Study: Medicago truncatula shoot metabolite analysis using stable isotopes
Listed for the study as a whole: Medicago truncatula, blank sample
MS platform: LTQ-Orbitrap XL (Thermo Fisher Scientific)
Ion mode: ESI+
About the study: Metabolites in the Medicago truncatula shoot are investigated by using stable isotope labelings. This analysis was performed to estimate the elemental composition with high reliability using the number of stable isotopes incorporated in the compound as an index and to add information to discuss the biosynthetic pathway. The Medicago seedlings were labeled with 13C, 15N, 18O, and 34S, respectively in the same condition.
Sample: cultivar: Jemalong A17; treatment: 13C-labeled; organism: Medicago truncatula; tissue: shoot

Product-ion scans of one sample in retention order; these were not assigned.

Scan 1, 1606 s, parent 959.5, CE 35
VERY STRONG, 70-100%: 519.0	665.0
STRONG, 30-70%: 473.3	647.2	826.9	939.4	941.7
MEDIUM, 10-30%: 619.2	812.9	925.8

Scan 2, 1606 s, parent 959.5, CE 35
VERY STRONG, 70-100%: 915.4	916.3	942.6
STRONG, 30-70%: 740.6	774.7	778.3	829.3	951.5
MEDIUM, 10-30%: 705.1	775.9

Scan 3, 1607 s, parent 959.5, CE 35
VERY STRONG, 70-100%: 516.0	645.4	653.6	887.9	905.4
STRONG, 30-70%: 457.3	519.5	678.5	821.5	890.0

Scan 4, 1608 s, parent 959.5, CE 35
VERY STRONG, 70-100%: 665.1
STRONG, 30-70%: 473.2	501.1	518.9
MEDIUM, 10-30%: 455.1	619.1	647.2	827.1	940.2	941.4

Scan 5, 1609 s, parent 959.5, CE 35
VERY STRONG, 70-100%: 942.8
STRONG, 30-70%: 747.4	800.8	844.0	876.5	892.0	915.7
MEDIUM, 10-30%: 821.1	822.2	836.2

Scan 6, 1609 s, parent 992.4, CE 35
VERY STRONG, 70-100%: 974.4
MEDIUM, 10-30%: 975.4
WEAK, 0-10%: 709.5	771.2	788.3	929.4	947.4	956.3	957.3	964.5

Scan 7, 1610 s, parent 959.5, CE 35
VERY STRONG, 70-100%: 916.5	942.7	943.7
STRONG, 30-70%: 681.6	706.9	771.1	793.4	917.7	928.3
MEDIUM, 10-30%: 520.4

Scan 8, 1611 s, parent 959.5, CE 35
VERY STRONG, 70-100%: 922.4	941.8
STRONG, 30-70%: 596.9	607.4	712.5	778.8	820.6	896.9	914.4	915.7

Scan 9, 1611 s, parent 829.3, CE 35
VERY STRONG, 70-100%: 284.2
STRONG, 30-70%: 283.1	285.2
MEDIUM, 10-30%: 282.2	286.3	366.2	367.2	368.2	464.2	465.2

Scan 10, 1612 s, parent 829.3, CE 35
VERY STRONG, 70-100%: 283.2	284.2
STRONG, 30-70%: 282.3	285.1
MEDIUM, 10-30%: 365.3	366.2	367.2	463.4	464.2	465.2

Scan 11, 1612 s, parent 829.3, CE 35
VERY STRONG, 70-100%: 282.2	283.2	284.2
STRONG, 30-70%: 281.2	285.1
MEDIUM, 10-30%: 366.2	367.2	463.2	464.2	465.3

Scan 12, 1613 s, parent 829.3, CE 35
VERY STRONG, 70-100%: 283.2	284.1	285.2
STRONG, 30-70%: 367.3
MEDIUM, 10-30%: 282.2	286.3	366.1	464.4	465.3	466.2

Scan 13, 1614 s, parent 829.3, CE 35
VERY STRONG, 70-100%: 283.2
STRONG, 30-70%: 282.3	284.2	285.2
MEDIUM, 10-30%: 281.2	365.2	366.1	367.2	464.3	465.3

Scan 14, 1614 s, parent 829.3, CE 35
VERY STRONG, 70-100%: 283.2	284.3
STRONG, 30-70%: 282.2	285.2	366.2
MEDIUM, 10-30%: 286.2	365.3	367.2	463.3	465.3

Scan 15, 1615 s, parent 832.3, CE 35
VERY STRONG, 70-100%: 284.2	285.1
STRONG, 30-70%: 283.2	286.2
MEDIUM, 10-30%: 366.2	367.2	368.2	465.2	466.2	467.3

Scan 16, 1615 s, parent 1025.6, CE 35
VERY STRONG, 70-100%: 965.4	966.4
STRONG, 30-70%: 713.5	715.6	967.5	968.5
MEDIUM, 10-30%: 714.5	716.5	717.5	841.3

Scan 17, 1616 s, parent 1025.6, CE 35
VERY STRONG, 70-100%: 966.0	966.6
STRONG, 30-70%: 713.5	714.6
MEDIUM, 10-30%: 709.2	712.5	715.4	716.5	963.4	964.5

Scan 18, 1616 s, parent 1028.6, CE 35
VERY STRONG, 70-100%: 716.5	968.6
STRONG, 30-70%: 713.2	714.4	715.5	967.9
MEDIUM, 10-30%: 719.6	965.7	983.6	1010.4

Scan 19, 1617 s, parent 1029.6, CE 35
VERY STRONG, 70-100%: 969.5
STRONG, 30-70%: 717.7	718.6	967.3	968.8
MEDIUM, 10-30%: 715.6	716.5	980.4	996.4	1011.5

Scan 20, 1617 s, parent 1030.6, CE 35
VERY STRONG, 70-100%: 970.5
STRONG, 30-70%: 718.6	719.6	968.3	985.5
MEDIUM, 10-30%: 716.6	717.5	721.7	969.4	1012.7

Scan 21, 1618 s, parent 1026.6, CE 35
VERY STRONG, 70-100%: 966.5	967.5
STRONG, 30-70%: 715.6	716.5	717.6	859.4	968.5	969.4	1008.6	1009.4

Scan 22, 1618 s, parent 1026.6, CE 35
VERY STRONG, 70-100%: 967.5
MEDIUM, 10-30%: 713.5	714.6	715.6	716.6	717.6	718.7	964.7	982.0	1009.1

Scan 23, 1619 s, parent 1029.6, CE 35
VERY STRONG, 70-100%: 717.6	969.5
STRONG, 30-70%: 716.6	719.6	883.1	967.5	968.7	984.5	1011.4
MEDIUM, 10-30%: 966.6

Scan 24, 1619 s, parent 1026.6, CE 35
VERY STRONG, 70-100%: 966.1	966.8
STRONG, 30-70%: 714.5	1008.5
MEDIUM, 10-30%: 710.5	715.4	716.6	717.5	964.5	993.8

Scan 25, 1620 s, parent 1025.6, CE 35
VERY STRONG, 70-100%: 965.5
STRONG, 30-70%: 1007.3
MEDIUM, 10-30%: 709.4	714.6	715.5	849.4	962.9	963.8	980.5	981.2

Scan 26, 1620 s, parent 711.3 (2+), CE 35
VERY STRONG, 70-100%: 879.2
STRONG, 30-70%: 645.3	692.3	693.2
MEDIUM, 10-30%: 460.3	542.3	677.3	691.3	880.3	1011.3

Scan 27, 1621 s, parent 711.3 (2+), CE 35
VERY STRONG, 70-100%: 879.3
STRONG, 30-70%: 693.2	1289.3
MEDIUM, 10-30%: 460.3	542.2	632.4	645.4	679.3	880.4	1011.5

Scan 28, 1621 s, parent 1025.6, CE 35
VERY STRONG, 70-100%: 967.5
STRONG, 30-70%: 1009.0
MEDIUM, 10-30%: 782.6	861.8	938.5	965.5	966.3	982.6	986.6	1009.7

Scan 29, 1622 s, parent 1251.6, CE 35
VERY STRONG, 70-100%: 1104.1	1206.0	1206.9
STRONG, 30-70%: 622.2	777.4	823.5	827.6	909.5	997.0	1036.7

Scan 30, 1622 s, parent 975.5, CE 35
VERY STRONG, 70-100%: 640.5	912.4	956.7	959.5
STRONG, 30-70%: 618.4	658.7	720.3	829.3	931.4	957.6

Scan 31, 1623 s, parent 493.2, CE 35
VERY STRONG, 70-100%: 353.1	458.9	459.9	477.1	478.0
STRONG, 30-70%: 352.1	354.1	371.1	476.4
MEDIUM, 10-30%: 372.2

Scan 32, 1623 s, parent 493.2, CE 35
VERY STRONG, 70-100%: 352.1	353.1	458.9	476.9
STRONG, 30-70%: 370.1	457.9	476.1
MEDIUM, 10-30%: 246.2	351.2	371.1

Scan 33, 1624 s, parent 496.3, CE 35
VERY STRONG, 70-100%: 354.1	460.9	479.0
STRONG, 30-70%: 353.4	355.1	372.1	459.9	478.1
MEDIUM, 10-30%: 247.2	451.3

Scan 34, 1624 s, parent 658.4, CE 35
VERY STRONG, 70-100%: 532.4	533.4
STRONG, 30-70%: 534.3	627.4
MEDIUM, 10-30%: 500.3	512.3	513.3	531.4	535.3	628.5

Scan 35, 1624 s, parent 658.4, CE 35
VERY STRONG, 70-100%: 532.4
STRONG, 30-70%: 531.4	533.3	626.3
MEDIUM, 10-30%: 499.3	512.3	530.5	534.3	627.4	641.4

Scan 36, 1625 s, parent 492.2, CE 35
VERY STRONG, 70-100%: 352.1	353.1	457.8	458.9	476.0	477.1
STRONG, 30-70%: 351.3	354.1	371.1	459.9

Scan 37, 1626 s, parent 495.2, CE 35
VERY STRONG, 70-100%: 353.2	459.8	477.9
STRONG, 30-70%: 354.1	371.1	476.8
MEDIUM, 10-30%: 247.2	352.3	372.1	458.9

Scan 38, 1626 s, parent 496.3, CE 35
VERY STRONG, 70-100%: 354.2	461.0	479.0
STRONG, 30-70%: 247.1	353.3	355.2	372.2	459.9	478.0
MEDIUM, 10-30%: 248.2

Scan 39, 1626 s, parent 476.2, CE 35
VERY STRONG, 70-100%: 339.0	442.8
STRONG, 30-70%: 357.0	459.7	460.5	461.1
MEDIUM, 10-30%: 235.0	353.1	354.2	433.4

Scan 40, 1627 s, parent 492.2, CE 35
VERY STRONG, 70-100%: 458.0	476.0
STRONG, 30-70%: 351.1	352.1	369.1	370.1
MEDIUM, 10-30%: 245.3	353.0	457.3	475.4

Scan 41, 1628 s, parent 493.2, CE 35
VERY STRONG, 70-100%: 353.2	458.9	459.9	477.1	478.1
STRONG, 30-70%: 247.2	352.3	354.1	370.3	371.2

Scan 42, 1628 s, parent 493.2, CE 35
VERY STRONG, 70-100%: 352.0	458.8
STRONG, 30-70%: 353.1	476.2	477.0
MEDIUM, 10-30%: 246.1	370.1	371.2	449.3	457.6

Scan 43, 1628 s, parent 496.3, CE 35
VERY STRONG, 70-100%: 354.1	460.8
STRONG, 30-70%: 355.2	372.1	478.4	479.0
MEDIUM, 10-30%: 248.2	373.1	451.3	459.8

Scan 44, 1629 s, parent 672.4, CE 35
VERY STRONG, 70-100%: 656.3
STRONG, 30-70%: 641.3
MEDIUM, 10-30%: 642.4
WEAK, 0-10%: 640.4

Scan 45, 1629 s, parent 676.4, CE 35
VERY STRONG, 70-100%: 658.4
STRONG, 30-70%: 643.3
MEDIUM, 10-30%: 642.4	644.3	657.6
WEAK, 0-10%: 316.2	317.3	546.2	547.3

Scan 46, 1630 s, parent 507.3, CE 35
VERY STRONG, 70-100%: 255.2	488.8
STRONG, 30-70%: 254.5	256.1
MEDIUM, 10-30%: 236.9	238.0	288.2	289.1	471.2	490.0

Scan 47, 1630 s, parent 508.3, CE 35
VERY STRONG, 70-100%: 290.2
STRONG, 30-70%: 490.5
MEDIUM, 10-30%: 257.1	289.1	420.3	463.3	489.4
WEAK, 0-10%: 239.2	255.9	404.3

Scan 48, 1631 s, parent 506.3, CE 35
VERY STRONG, 70-100%: 288.1	488.6
STRONG, 30-70%: 255.2	461.3	487.5
MEDIUM, 10-30%: 236.8	254.4	324.4	418.3	470.7

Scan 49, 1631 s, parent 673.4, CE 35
VERY STRONG, 70-100%: 657.3
STRONG, 30-70%: 642.4
MEDIUM, 10-30%: 643.4
WEAK, 0-10%: 641.8

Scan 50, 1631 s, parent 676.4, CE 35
VERY STRONG, 70-100%: 658.4
STRONG, 30-70%: 643.4
MEDIUM, 10-30%: 644.4
WEAK, 0-10%: 547.2	548.3	631.4	642.6

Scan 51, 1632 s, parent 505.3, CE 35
VERY STRONG, 70-100%: 255.0
STRONG, 30-70%: 256.0	488.9
MEDIUM, 10-30%: 237.2	238.1	254.0	288.1	289.2	470.9	489.9

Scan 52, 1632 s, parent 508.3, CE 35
VERY STRONG, 70-100%: 290.1
MEDIUM, 10-30%: 289.1	420.4
WEAK, 0-10%: 256.2	257.1	404.3	419.4	463.4	489.7	490.7

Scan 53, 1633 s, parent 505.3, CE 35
VERY STRONG, 70-100%: 288.1
STRONG, 30-70%: 461.4	488.3
MEDIUM, 10-30%: 418.2	462.5	497.4
WEAK, 0-10%: 324.6	353.4	379.3	478.3

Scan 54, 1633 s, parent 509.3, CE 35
VERY STRONG, 70-100%: 291.1
STRONG, 30-70%: 290.2
MEDIUM, 10-30%: 421.3
WEAK, 0-10%: 257.1	289.4	404.3	405.3	420.3	464.4	490.6

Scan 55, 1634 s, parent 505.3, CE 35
VERY STRONG, 70-100%: 327.6	460.4	473.4
STRONG, 30-70%: 265.3	286.9	471.9	487.3
MEDIUM, 10-30%: 308.9	461.4	477.2

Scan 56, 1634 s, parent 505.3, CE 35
VERY STRONG, 70-100%: 255.1
STRONG, 30-70%: 256.0	488.9
MEDIUM, 10-30%: 237.2	238.2	254.1	289.2	488.2	489.9
WEAK, 0-10%: 288.1

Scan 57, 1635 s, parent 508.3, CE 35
VERY STRONG, 70-100%: 290.2
MEDIUM, 10-30%: 289.2	404.4	420.3
WEAK, 0-10%: 256.0	257.1	403.3	463.4	489.3	490.2

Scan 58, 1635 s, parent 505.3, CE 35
VERY STRONG, 70-100%: 461.3	462.6
STRONG, 30-70%: 357.2	402.4	415.7	420.5	488.4	489.5	490.4
MEDIUM, 10-30%: 273.1

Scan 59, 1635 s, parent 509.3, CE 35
VERY STRONG, 70-100%: 291.2
STRONG, 30-70%: 290.1
MEDIUM, 10-30%: 405.2	421.4
WEAK, 0-10%: 257.1	289.1	404.3	420.3	464.4	490.8

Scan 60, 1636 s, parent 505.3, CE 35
VERY STRONG, 70-100%: 487.6
STRONG, 30-70%: 439.4	460.2	473.4	488.4
MEDIUM, 10-30%: 235.7	324.3	375.3	460.8	461.5

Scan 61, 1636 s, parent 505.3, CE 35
VERY STRONG, 70-100%: 255.0	256.0
STRONG, 30-70%: 488.8
MEDIUM, 10-30%: 236.9	238.0	254.2	288.0	289.1	290.3	489.9

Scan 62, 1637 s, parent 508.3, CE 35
VERY STRONG, 70-100%: 290.1
MEDIUM, 10-30%: 289.1	404.3	420.3
WEAK, 0-10%: 256.3	257.1	403.3	463.4	464.5	490.7

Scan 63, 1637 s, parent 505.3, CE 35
VERY STRONG, 70-100%: 288.2
STRONG, 30-70%: 461.4
MEDIUM, 10-30%: 380.7	402.3	418.3	470.5	484.3	488.2	489.2
WEAK, 0-10%: 437.3

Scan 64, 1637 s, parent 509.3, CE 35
VERY STRONG, 70-100%: 291.1
MEDIUM, 10-30%: 290.1	405.3	421.3
WEAK, 0-10%: 257.0	258.0	289.4	420.2	464.3	491.3

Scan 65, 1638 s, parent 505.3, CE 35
VERY STRONG, 70-100%: 487.3
STRONG, 30-70%: 287.2	381.6	421.3	460.5	461.4
MEDIUM, 10-30%: 248.7	295.4	429.3	473.4

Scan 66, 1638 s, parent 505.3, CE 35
VERY STRONG, 70-100%: 255.1
STRONG, 30-70%: 256.0	488.8
MEDIUM, 10-30%: 237.2	238.0	254.4	288.1	289.2	290.2	490.0

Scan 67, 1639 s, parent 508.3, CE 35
VERY STRONG, 70-100%: 290.1
STRONG, 30-70%: 289.2
MEDIUM, 10-30%: 420.3
WEAK, 0-10%: 256.1	257.1	403.5	404.3	419.3	463.4	490.0

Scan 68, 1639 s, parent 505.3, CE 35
VERY STRONG, 70-100%: 288.2
STRONG, 30-70%: 488.3
MEDIUM, 10-30%: 402.2	461.4
WEAK, 0-10%: 216.9	289.5	418.2	462.4	477.6	487.5

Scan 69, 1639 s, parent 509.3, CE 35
VERY STRONG, 70-100%: 291.2
STRONG, 30-70%: 290.1
MEDIUM, 10-30%: 405.3	421.3
WEAK, 0-10%: 257.0	404.3	420.3	463.4	464.3	491.1

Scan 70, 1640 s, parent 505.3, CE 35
VERY STRONG, 70-100%: 287.1	487.2
STRONG, 30-70%: 254.1	460.4
MEDIUM, 10-30%: 236.0	361.3	401.3	461.4	473.4	486.5

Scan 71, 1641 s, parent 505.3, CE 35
VERY STRONG, 70-100%: 255.1	256.0
STRONG, 30-70%: 254.5	488.9	489.9
MEDIUM, 10-30%: 237.0	238.1	289.1	290.1	488.3

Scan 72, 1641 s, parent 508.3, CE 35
VERY STRONG, 70-100%: 290.1
STRONG, 30-70%: 289.1
MEDIUM, 10-30%: 335.1	404.3	419.4	420.4	434.5	463.4	481.2	490.3

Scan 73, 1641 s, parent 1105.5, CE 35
VERY STRONG, 70-100%: 1020.7	1061.5
STRONG, 30-70%: 821.5	870.3	927.1	994.6	1059.7	1069.4	1073.2	1084.7

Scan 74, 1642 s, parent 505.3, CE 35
VERY STRONG, 70-100%: 288.1	488.4
STRONG, 30-70%: 255.1	489.1
MEDIUM, 10-30%: 237.0	254.3	418.3	461.4	462.5	487.6

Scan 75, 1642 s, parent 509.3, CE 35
VERY STRONG, 70-100%: 291.1
MEDIUM, 10-30%: 290.1	405.3	421.3	491.4
WEAK, 0-10%: 258.1	463.4	464.3	465.3	492.3

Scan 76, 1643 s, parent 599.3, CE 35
VERY STRONG, 70-100%: 371.1	389.1	407.0	408.0
STRONG, 30-70%: 372.1	388.3	390.1	406.3
MEDIUM, 10-30%: 327.2	370.2

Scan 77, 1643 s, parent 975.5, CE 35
VERY STRONG, 70-100%: 437.1	649.2	828.8
STRONG, 30-70%: 433.5	455.5	490.8	630.8	637.3	648.2	829.5

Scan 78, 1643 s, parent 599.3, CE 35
VERY STRONG, 70-100%: 370.3	389.1	406.1	582.3
STRONG, 30-70%: 371.3	388.1	405.4	407.2	555.3	581.4

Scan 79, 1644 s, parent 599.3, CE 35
VERY STRONG, 70-100%: 581.3
STRONG, 30-70%: 370.2	388.1	405.3	406.1	554.3
MEDIUM, 10-30%: 386.9	511.1	536.2	580.6

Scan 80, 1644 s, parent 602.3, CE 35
VERY STRONG, 70-100%: 372.1	408.0
STRONG, 30-70%: 373.1	390.2	391.2	409.1	514.4	544.4	583.5	584.5

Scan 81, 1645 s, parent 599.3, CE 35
VERY STRONG, 70-100%: 407.0	408.1
STRONG, 30-70%: 371.1	372.2	389.2	390.1	406.0	582.2	583.2
MEDIUM, 10-30%: 326.2

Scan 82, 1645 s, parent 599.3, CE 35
VERY STRONG, 70-100%: 388.4	406.1	582.3
STRONG, 30-70%: 326.2	370.1	371.2	389.2	407.1	555.3	581.4

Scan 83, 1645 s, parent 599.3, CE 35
VERY STRONG, 70-100%: 581.3
STRONG, 30-70%: 370.1	388.1	406.1	554.3
MEDIUM, 10-30%: 369.1	387.1	536.4	541.3	555.4

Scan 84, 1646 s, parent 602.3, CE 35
VERY STRONG, 70-100%: 372.1	373.2	390.2	391.1	408.0	409.0	544.5	584.2
STRONG, 30-70%: 514.4	557.4

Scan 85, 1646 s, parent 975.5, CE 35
VERY STRONG, 70-100%: 930.4
STRONG, 30-70%: 425.1	437.5	719.1	758.9	759.5	828.8	829.5	953.5	957.8

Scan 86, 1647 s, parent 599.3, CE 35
VERY STRONG, 70-100%: 407.0
STRONG, 30-70%: 371.4	372.2	388.2	389.2	390.1	406.0	408.1	582.3	583.2

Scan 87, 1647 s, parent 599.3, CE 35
VERY STRONG, 70-100%: 582.3
STRONG, 30-70%: 371.3	389.1	406.0	407.0	555.3	581.3
MEDIUM, 10-30%: 326.2	370.2	388.1

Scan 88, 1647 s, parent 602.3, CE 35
VERY STRONG, 70-100%: 557.3	584.3
STRONG, 30-70%: 372.2	373.1	390.3	391.2	408.2	514.2	544.4	583.4

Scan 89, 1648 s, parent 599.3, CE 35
VERY STRONG, 70-100%: 581.3
STRONG, 30-70%: 554.3
MEDIUM, 10-30%: 370.1	388.1	406.1	511.3	536.2	555.4	582.2
WEAK, 0-10%: 325.2

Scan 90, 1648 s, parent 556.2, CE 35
VERY STRONG, 70-100%: 303.3	304.3	305.2
STRONG, 30-70%: 302.2	306.2
MEDIUM, 10-30%: 301.2	307.2	540.1
WEAK, 0-10%: 493.4	522.3

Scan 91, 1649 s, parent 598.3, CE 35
VERY STRONG, 70-100%: 389.1	406.1	407.1	581.3	582.2
STRONG, 30-70%: 371.2	388.1	555.3	556.4	583.3

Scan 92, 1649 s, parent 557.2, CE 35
VERY STRONG, 70-100%: 304.2	305.2	306.2
STRONG, 30-70%: 303.2	307.2
MEDIUM, 10-30%: 302.3	308.3	541.2
WEAK, 0-10%: 494.3	523.2

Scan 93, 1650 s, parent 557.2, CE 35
VERY STRONG, 70-100%: 303.2	304.2	305.2
STRONG, 30-70%: 302.3	306.2
MEDIUM, 10-30%: 301.2	307.3	540.3
WEAK, 0-10%: 308.2	493.3

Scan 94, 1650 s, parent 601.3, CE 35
VERY STRONG, 70-100%: 583.2
STRONG, 30-70%: 372.1	390.1	408.1	556.3
MEDIUM, 10-30%: 371.3	407.1	513.4	538.3	543.2

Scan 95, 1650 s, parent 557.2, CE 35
VERY STRONG, 70-100%: 303.2	304.3	305.3
STRONG, 30-70%: 302.2	306.2
MEDIUM, 10-30%: 301.2	539.3
WEAK, 0-10%: 300.2	307.3	492.3

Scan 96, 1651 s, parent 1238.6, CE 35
VERY STRONG, 70-100%: 457.2	649.1
STRONG, 30-70%: 824.8	1104.9
MEDIUM, 10-30%: 439.4	503.2	603.1	615.1	793.0	827.1

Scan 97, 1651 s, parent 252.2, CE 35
VERY STRONG, 70-100%: 207.2
WEAK, 0-10%: 210.2	223.3	224.2	234.2

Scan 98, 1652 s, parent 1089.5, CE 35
VERY STRONG, 70-100%: 537.3	886.3	1043.3	1044.4
STRONG, 30-70%: 811.2	895.3	907.5	927.3	964.5	969.2

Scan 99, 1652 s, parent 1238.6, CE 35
VERY STRONG, 70-100%: 457.3
STRONG, 30-70%: 503.3	649.2	825.0
MEDIUM, 10-30%: 439.5	485.2	567.0	615.1	678.8	781.1

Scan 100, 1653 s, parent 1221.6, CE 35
VERY STRONG, 70-100%: 1090.2
STRONG, 30-70%: 989.9
MEDIUM, 10-30%: 778.0	878.0	890.1	978.0
WEAK, 0-10%: 745.9	979.1	1176.7	1203.0

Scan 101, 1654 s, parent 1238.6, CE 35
VERY STRONG, 70-100%: 457.2	649.1
STRONG, 30-70%: 503.1	824.9
MEDIUM, 10-30%: 603.0	615.1	631.4	678.8	956.7	1104.8

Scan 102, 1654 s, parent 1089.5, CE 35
VERY STRONG, 70-100%: 1026.5	1071.5
STRONG, 30-70%: 721.5	771.7	839.5	1044.4
MEDIUM, 10-30%: 658.4	669.6	676.6	1013.0

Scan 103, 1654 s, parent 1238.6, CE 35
VERY STRONG, 70-100%: 457.3	649.0	824.9
STRONG, 30-70%: 503.2	567.3	603.1
MEDIUM, 10-30%: 439.3	678.5	781.0	807.1

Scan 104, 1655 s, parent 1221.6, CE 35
VERY STRONG, 70-100%: 1090.1
STRONG, 30-70%: 990.1
MEDIUM, 10-30%: 878.1	890.1	978.0
WEAK, 0-10%: 561.9	745.4	934.6	969.9	1153.9

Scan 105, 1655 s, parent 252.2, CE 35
VERY STRONG, 70-100%: 207.1
WEAK, 0-10%: 210.2	223.3	224.1	234.1	237.3

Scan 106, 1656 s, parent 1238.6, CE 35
VERY STRONG, 70-100%: 457.2	649.1
STRONG, 30-70%: 824.9
MEDIUM, 10-30%: 439.2	503.2	567.1	603.0	615.1	678.9	956.8

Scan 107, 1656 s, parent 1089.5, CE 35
VERY STRONG, 70-100%: 823.0	923.6
STRONG, 30-70%: 446.4	547.6	877.7	910.4	922.5	957.4	1044.5	1071.5

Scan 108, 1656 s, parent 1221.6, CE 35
VERY STRONG, 70-100%: 1090.0
STRONG, 30-70%: 989.9
MEDIUM, 10-30%: 778.1	878.0	890.2	977.9	1176.7
WEAK, 0-10%: 666.2	879.0	1208.9

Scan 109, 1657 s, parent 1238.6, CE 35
VERY STRONG, 70-100%: 457.3	649.1
STRONG, 30-70%: 567.0	603.0	825.0
MEDIUM, 10-30%: 502.8	631.5	678.6	780.8	824.3

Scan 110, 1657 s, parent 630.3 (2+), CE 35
VERY STRONG, 70-100%: 519.3	542.2	564.3	1127.3
STRONG, 30-70%: 497.3	775.1
MEDIUM, 10-30%: 498.3	533.3	555.3	612.4

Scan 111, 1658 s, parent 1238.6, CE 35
VERY STRONG, 70-100%: 457.4	649.1
STRONG, 30-70%: 503.1	824.9
MEDIUM, 10-30%: 456.8	567.2	603.1	612.9	615.0	679.1

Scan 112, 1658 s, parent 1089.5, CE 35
VERY STRONG, 70-100%: 951.8	1003.7
STRONG, 30-70%: 446.9	646.2	795.1	911.5	1029.8	1045.6
MEDIUM, 10-30%: 544.0	1071.1

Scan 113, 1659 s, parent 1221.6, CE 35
VERY STRONG, 70-100%: 1090.1
STRONG, 30-70%: 978.0	990.0	1176.7
MEDIUM, 10-30%: 778.0	878.0	890.1	1175.5
WEAK, 0-10%: 489.1	990.6

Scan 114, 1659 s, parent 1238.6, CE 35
VERY STRONG, 70-100%: 457.2
STRONG, 30-70%: 649.0	824.7
MEDIUM, 10-30%: 503.2	575.2	603.0	614.6	781.0	956.9	1088.5

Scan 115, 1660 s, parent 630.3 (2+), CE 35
VERY STRONG, 70-100%: 542.1	564.3
STRONG, 30-70%: 497.3	519.3	775.3	1127.4
MEDIUM, 10-30%: 498.4	533.2	612.4	757.2

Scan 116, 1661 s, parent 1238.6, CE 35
VERY STRONG, 70-100%: 457.4
STRONG, 30-70%: 503.0	649.2	825.0
MEDIUM, 10-30%: 456.8	567.0	603.0	615.3	648.6	678.8

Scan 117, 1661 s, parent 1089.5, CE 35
VERY STRONG, 70-100%: 1071.2
STRONG, 30-70%: 718.8	1044.6	1056.4
MEDIUM, 10-30%: 464.2	711.4	832.7	889.5	891.4	1045.7

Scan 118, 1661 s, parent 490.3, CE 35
VERY STRONG, 70-100%: 472.1
STRONG, 30-70%: 426.3	445.2
MEDIUM, 10-30%: 327.8	384.6	409.1	427.4	446.4	468.4	473.3
